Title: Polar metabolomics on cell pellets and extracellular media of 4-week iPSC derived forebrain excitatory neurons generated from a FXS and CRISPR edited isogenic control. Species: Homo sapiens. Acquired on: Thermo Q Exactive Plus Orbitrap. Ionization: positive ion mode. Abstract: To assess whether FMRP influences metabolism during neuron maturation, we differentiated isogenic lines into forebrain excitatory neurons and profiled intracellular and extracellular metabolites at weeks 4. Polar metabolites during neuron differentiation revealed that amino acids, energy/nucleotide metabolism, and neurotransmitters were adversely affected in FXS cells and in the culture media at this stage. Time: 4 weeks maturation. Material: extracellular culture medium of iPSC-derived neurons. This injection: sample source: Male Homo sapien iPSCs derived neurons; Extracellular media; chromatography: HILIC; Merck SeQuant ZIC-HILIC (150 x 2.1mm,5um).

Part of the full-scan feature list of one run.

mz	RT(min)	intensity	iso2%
400.887	7.07	4.7e4	-
164.067	7.09	5.1e5	-
139.018	7.09	5.1e5	-
173.092	7.09	3.8e5	-
136.087	7.09	2.6e5	-
89.108	7.09	1.6e5	-
158.118	7.09	1.2e5	-
97.992	7.09	1.2e5	-
124.042	7.09	1.1e5	-
120.973	7.09	8.3e4	-
207.107	7.09	7.0e4	-
110.097	7.09	6.5e4	-
244.129	7.09	5.7e4	-
85.040	7.09	5.7e4	-
189.123	7.09	5.0e4	-
160.133	7.09	4.6e4	-
324.217	7.09	3.6e4	-
112.087	7.12	5.2e5	-
416.373	7.12	2.1e5	-
213.123	7.12	1.4e5	-
125.038	7.12	1.3e5	-
167.093	7.12	1.2e5	-
181.108	7.12	8.8e4	-
216.123	7.12	6.5e4	-
120.102	7.12	5.5e4	-
137.984	7.12	5.2e4	-
142.142	7.12	4.6e4	-
145.097	7.14	2.9e5	-
326.090	7.14	1.2e5	-
247.129	7.14	1.2e5	-
198.089	7.14	9.9e4	-
105.070	7.14	5.9e4	-
155.093	7.14	4.6e4	-
184.108	7.14	4.6e4	-
152.107	7.14	4.4e4	-
188.035	7.17	3.3e5	-
181.008	7.17	2.4e5	-
428.275	7.17	1.8e5	-
186.160	7.17	7.9e4	-
188.128	7.17	7.6e4	-
119.086	7.17	6.5e4	-
210.017	7.19	1.9e5	-
211.019	7.19	1.3e5	-
147.022	7.19	1.3e5	-
339.264	7.19	1.0e5	-
175.108	7.19	9.8e4	-
400.244	7.19	5.6e4	-
368.425	7.19	5.4e4	-
91.095	7.19	4.9e4	-
208.170	7.19	4.6e4	-
74.024	7.19	4.0e4	-
158.093	7.19	3.9e4	-
398.233	7.19	3.7e4	-
284.197	7.21	2.1e5	-
149.027	7.21	2.0e5	-
220.064	7.21	1.7e5	-
105.045	7.21	1.1e5	-
149.060	7.21	9.0e4	-
175.098	7.21	8.1e4	-
126.895	7.21	7.3e4	-
124.898	7.21	6.4e4	-
150.092	7.21	5.0e4	-
178.108	7.21	4.4e4	-
267.174	7.24	5.2e5	-
146.081	7.24	3.9e5	-
277.083	7.24	1.5e5	-
163.133	7.24	1.1e5	-
292.036	7.24	9.3e4	-
257.153	7.24	8.9e4	-
146.060	7.24	7.6e4	-
199.083	7.24	7.4e4	-
168.066	7.24	7.1e4	-
299.065	7.24	6.9e4	-
95.086	7.24	6.2e4	-
193.109	7.24	6.0e4	-
277.089	7.24	6.0e4	-
236.165	7.24	4.5e4	-
338.082	7.26	1.6e5	-
127.050	7.26	1.6e5	-
167.082	7.26	1.2e5	-
284.164	7.26	1.2e5	-
75.056	7.26	1.0e5	-
160.097	7.26	8.4e4	-
228.196	7.26	7.9e4	-
143.118	7.26	5.5e4	-
309.999	7.26	4.9e4	-
326.280	7.26	4.6e4	-
157.170	7.26	3.8e4	-
316.100	7.29	2.8e5	-
155.154	7.29	1.1e5	-
161.096	7.29	9.3e4	-
203.103	7.29	8.1e4	-
241.102	7.29	7.1e4	-
191.058	7.29	5.3e4	-
159.100	7.29	4.6e4	-
222.098	7.31	1.9e5	-
282.118	7.31	1.6e5	-
212.104	7.31	1.5e5	-
240.110	7.31	1.4e5	-
192.066	7.31	1.1e5	-
342.118	7.31	8.7e4	-
247.093	7.31	7.3e4	-
388.181	7.31	6.4e4	-
248.113	7.33	4.3e5	-
174.076	7.33	1.3e5	-
182.033	7.33	1.2e5	-
398.092	7.33	7.5e4	-
383.218	7.33	6.7e4	-
192.087	7.33	6.1e4	-
120.056	7.33	5.7e4	-
73.529	7.33	5.7e4	-
185.165	7.33	4.8e4	-
160.116	7.33	4.2e4	-
239.139	7.36	4.1e5	-
178.123	7.36	3.5e5	-
258.097	7.36	2.7e5	-
230.102	7.36	2.4e5	-
204.087	7.36	1.3e5	-
156.984	7.36	1.3e5	-
213.094	7.36	1.3e5	-
212.081	7.36	7.0e4	-
264.108	7.36	6.3e4	-
190.071	7.36	5.9e4	-
83.050	7.36	5.6e4	-
119.085	7.36	5.4e4	-
152.057	7.36	4.9e4	-
118.082	7.36	4.7e4	-
216.087	7.36	4.5e4	-
338.050	7.38	4.6e5	-
285.047	7.38	2.9e5	-
391.053	7.38	1.9e5	-
342.044	7.38	1.5e5	-
442.060	7.38	1.5e5	-
503.051	7.38	1.2e5	-
707.076	7.38	8.8e4	-
129.055	7.38	8.4e4	-
181.038	7.38	7.6e4	-
194.010	7.38	7.5e4	-
552.060	7.38	6.9e4	-
365.207	7.38	6.2e4	-
348.070	7.38	4.7e4	-
119.049	7.38	4.6e4	-
89.060	7.38	4.4e4	-
711.070	7.41	6.3e5	-
340.047	7.41	4.2e5	-
717.061	7.41	3.9e5	-
709.073	7.41	3.7e5	-
446.054	7.41	3.4e5	-
499.057	7.41	3.2e5	-
444.057	7.41	2.8e5	-
501.054	7.41	2.7e5	-
497.060	7.41	2.5e5	-
177.044	7.41	2.5e5	-
336.053	7.41	2.4e5	-
179.041	7.41	2.3e5	-
448.051	7.41	2.2e5	-
287.044	7.41	1.5e5	-
393.050	7.41	1.5e5	-
283.050	7.41	1.4e5	-
395.048	7.41	8.8e4	-
450.048	7.41	8.6e4	-
200.008	7.41	8.5e4	-
495.063	7.41	8.4e4	-
389.056	7.41	6.9e4	-
554.057	7.41	6.3e4	-
287.060	7.41	5.1e4	-
663.453	7.41	4.2e4	-
381.150	7.43	1.5e5	-
719.058	7.43	1.4e5	-
304.087	7.43	9.8e4	-
196.007	7.43	7.1e4	-
184.030	7.43	5.8e4	-
152.983	7.43	5.4e4	-
200.128	7.43	3.7e4	-
198.011	7.45	1.9e5	-
403.132	7.45	9.9e4	-
274.092	7.45	7.5e4	-
236.164	7.45	6.7e4	-
313.176	7.45	6.2e4	-
111.044	7.45	5.9e4	-
419.097	7.45	5.8e4	-
113.046	7.45	5.7e4	-
112.040	7.45	4.6e4	-
198.128	7.45	4.2e4	-
198.862	7.45	3.6e4	-
144.066	7.48	3.1e5	-
212.087	7.48	1.7e5	-
141.007	7.48	6.3e4	-
164.930	7.48	5.4e4	-
166.046	7.48	5.0e4	-
172.112	7.48	4.8e4	-
285.119	7.48	4.5e4	-
232.170	7.48	3.6e4	-
82.945	7.50	1.3e5	-
174.087	7.50	1.1e5	-
96.922	7.50	1.0e5	-
119.086	7.50	7.0e4	-
403.111	7.50	6.6e4	-
138.907	7.50	6.2e4	-
198.965	7.50	6.1e4	-
163.112	7.50	5.5e4	-
103.055	7.50	4.9e4	-
80.948	7.53	3.7e5	-
347.094	7.53	3.7e5	-
292.036	7.53	1.3e5	-
121.975	7.53	8.5e4	-
153.066	7.53	6.6e4	-
194.045	7.53	5.9e4	-
104.037	7.53	5.0e4	-
200.962	7.53	5.0e4	-
191.180	7.53	4.6e4	-
144.081	7.53	3.9e4	-
708.510	7.55	5.3e4	-
259.191	7.55	4.3e4	-
284.197	7.57	2.7e5	-
247.140	7.57	2.2e5	-
221.988	7.57	1.2e5	-
369.076	7.57	9.2e4	-
339.264	7.57	9.0e4	-
268.177	7.57	7.1e4	-
180.045	7.57	6.6e4	-
183.161	7.57	5.1e4	-
191.093	7.57	4.3e4	-
180.003	7.60	2.2e5	-
206.139	7.60	1.4e5	-
241.129	7.60	1.3e5	-
278.248	7.60	9.2e4	-
445.164	7.60	8.8e4	-
424.115	7.62	3.3e5	-
190.108	7.62	2.0e5	-
363.028	7.62	1.1e5	-
105.045	7.62	1.1e5	-
185.092	7.62	9.0e4	-
165.068	7.62	5.7e4	-
402.133	7.65	2.9e5	-
446.110	7.65	1.7e5	-
455.185	7.65	1.2e5	-
170.096	7.65	6.9e4	-
230.045	7.67	3.0e5	-
261.087	7.67	2.7e5	-
299.053	7.67	2.2e5	-
396.129	7.67	2.1e5	-
375.117	7.67	1.8e5	-
261.121	7.67	1.2e5	-
216.065	7.67	1.1e5	-
302.016	7.67	9.9e4	-
277.062	7.67	8.9e4	-
543.160	7.67	6.7e4	-
341.174	7.69	6.0e5	-
233.036	7.69	3.8e5	-
198.043	7.69	3.4e5	-
260.072	7.69	2.1e5	-
251.017	7.69	1.5e5	-
433.203	7.69	1.5e5	-
229.118	7.69	1.4e5	-
440.093	7.69	1.4e5	-
436.083	7.69	1.4e5	-
252.048	7.69	1.3e5	-
240.181	7.69	1.2e5	-
159.077	7.69	1.0e5	-
247.129	7.69	9.1e4	-
275.103	7.69	8.2e4	-
142.048	7.72	6.9e5	-
380.151	7.72	6.6e5	-
314.138	7.72	6.2e5	-
124.079	7.72	4.1e5	-
283.075	7.72	3.2e5	-
172.116	7.72	3.0e5	-
140.038	7.72	1.8e5	-
75.058	7.72	1.7e5	-
414.101	7.72	1.7e5	-
274.071	7.72	1.6e5	-
156.150	7.72	1.6e5	-
261.094	7.72	1.5e5	-
271.143	7.72	1.3e5	-
280.169	7.72	1.3e5	-
168.069	7.72	1.0e5	-
317.025	7.72	9.5e4	-
176.092	7.72	9.0e4	-
181.097	7.72	7.4e4	-
270.148	7.72	6.1e4	-
214.067	7.74	7.1e5	-
127.087	7.74	5.6e5	-
235.072	7.74	2.4e5	-
211.019	7.74	2.2e5	-
180.062	7.74	2.1e5	-
214.012	7.74	2.0e5	-
103.052	7.74	2.0e5	-
326.138	7.74	1.7e5	-
236.073	7.74	1.5e5	-
85.029	7.74	1.4e5	-
582.273	7.74	1.2e5	-
167.090	7.74	1.2e5	-
193.095	7.74	1.1e5	-
318.097	7.74	1.1e5	-
164.082	7.74	9.1e4	-
140.107	7.74	7.6e4	-
120.081	7.76	7.2e5	-
194.085	7.76	4.2e5	-
129.139	7.76	3.6e5	-
353.174	7.76	1.9e5	-
199.108	7.76	1.5e5	-
76.040	7.76	1.4e5	-
314.085	7.76	1.2e5	-
213.160	7.76	9.8e4	-
190.050	7.76	8.5e4	-
343.165	7.79	3.1e5	-
392.151	7.79	2.2e5	-
142.134	7.79	2.2e5	-
414.133	7.79	1.6e5	-
124.112	7.79	1.6e5	-
258.094	7.79	1.5e5	-
350.149	7.79	1.4e5	-
124.041	7.79	1.3e5	-
156.102	7.79	9.8e4	-
100.040	7.79	8.6e4	-
156.090	7.81	5.5e5	-
156.064	7.81	4.0e5	-
156.066	7.81	3.3e5	-
156.014	7.81	2.6e5	-
133.063	7.81	2.3e5	-
331.055	7.81	2.1e5	-
377.185	7.81	2.1e5	-
144.138	7.81	2.0e5	-
263.146	7.81	1.6e5	-
87.056	7.81	1.2e5	-
353.037	7.81	1.1e5	-
353.185	7.81	8.7e4	-
97.042	7.81	8.5e4	-
111.069	7.84	5.2e5	-
252.144	7.84	2.2e5	-
341.081	7.84	2.2e5	-
112.112	7.84	2.1e5	-
287.028	7.84	2.1e5	-
136.048	7.84	1.6e5	-
421.132	7.84	1.3e5	-
367.164	7.86	4.2e5	-
362.083	7.86	3.2e5	-
100.076	7.86	3.0e5	-
139.050	7.86	2.0e5	-
184.074	7.86	1.6e5	-
278.248	7.86	1.5e5	-
166.098	7.86	1.5e5	-
221.019	7.86	1.1e5	-
194.033	7.88	6.3e5	-
82.053	7.88	4.0e5	-
284.106	7.88	3.0e5	-
537.195	7.88	2.7e5	-
491.180	7.88	2.2e5	-
131.082	7.88	2.1e5	-
105.045	7.88	1.7e5	-
411.128	7.88	1.5e5	-
115.051	7.88	9.8e4	-
186.124	7.88	9.8e4	-
259.108	7.88	9.7e4	-
368.062	7.91	4.0e5	-
457.143	7.91	3.5e5	-
200.067	7.91	2.8e5	-
115.089	7.91	2.7e5	-
156.140	7.91	2.5e5	-
94.063	7.91	2.2e5	-
254.021	7.91	2.1e5	-
390.046	7.91	2.1e5	-
154.059	7.91	1.7e5	-
96.064	7.91	1.6e5	-
198.113	7.91	1.0e5	-
110.079	7.91	9.8e4	-
319.086	7.91	9.3e4	-
566.100	7.93	3.9e5	-
110.076	7.93	3.4e5	-
567.099	7.93	2.5e5	-
333.128	7.93	2.5e5	-
138.066	7.93	2.4e5	-
522.135	7.93	2.3e5	-
355.097	7.93	1.9e5	-
646.150	7.93	1.6e5	-
211.029	7.93	1.5e5	-
544.117	7.93	1.0e5	-
391.284	7.93	9.9e4	-
115.095	7.93	8.8e4	-
377.092	7.95	3.0e5	-
391.043	7.95	2.6e5	-
568.095	7.95	2.5e5	-
158.077	7.95	2.1e5	-
216.015	7.95	1.9e5	-
755.106	7.95	1.8e5	74
348.070	7.95	1.3e5	-
130.123	7.95	1.3e5	-
219.073	7.95	1.3e5	-
554.143	7.95	1.3e5	-
150.103	7.95	1.1e5	-
156.050	7.95	9.2e4	-
524.131	7.95	9.2e4	-
333.116	7.98	1.7e5	-
185.092	7.98	1.2e5	-
121.076	7.98	1.2e5	-
340.259	7.98	1.0e5	-
101.116	7.98	8.6e4	-
179.056	8.00	1.6e5	-
84.064	8.00	1.3e5	-
